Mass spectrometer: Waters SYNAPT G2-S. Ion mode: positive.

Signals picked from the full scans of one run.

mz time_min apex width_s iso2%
817.506 12.32 9.0e2 32 -
815.535 12.38 1.9e3 49 -
767.474 12.38 1.7e3 37 -
217.105 12.46 1.9e3 77 -
171.149 12.52 1.2e3 57 -
829.563 12.52 1.1e3 24 -
173.079 12.58 1.4e3 65 -
687.511 12.66 2.0e3 17 -
713.529 12.66 1.7e3 20 -
763.483 12.66 1.6e3 25 -
759.498 12.66 1.5e3 29 -
754.499 12.66 1.4e3 37 -
789.516 12.66 1.3e3 29 -
709.460 12.66 1.0e3 37 -
791.518 12.66 8.6e2 33 -
125.107 12.66 8.3e2 44 -
843.550 12.66 7.9e2 32 -
171.100 12.66 6.0e2 32 -
715.538 12.72 2.8e3 24 -
803.540 12.72 2.6e3 24 -
724.496 12.72 1.4e3 32 -
758.547 12.72 1.2e3 29 -
792.500 12.72 1.1e3 20 -
823.660 12.72 9.9e2 29 -
821.542 12.72 7.6e2 33 -
826.546 12.80 2.7e3 61 -
818.510 12.80 2.7e3 25 -
720.468 12.80 1.7e3 54 -
817.548 12.80 1.6e3 40 -
794.562 12.80 1.4e3 37 -
847.545 12.80 1.2e3 29 -
753.489 12.80 9.8e2 33 -
841.547 12.80 8.6e2 24 -
807.522 12.80 8.1e2 49 -
783.704 12.80 7.9e2 29 -
765.513 12.80 7.8e2 28 -
838.542 12.80 7.6e2 24 -
761.504 12.80 7.6e2 20 -
757.506 12.80 6.9e2 21 -
174.128 12.80 5.9e2 36 -
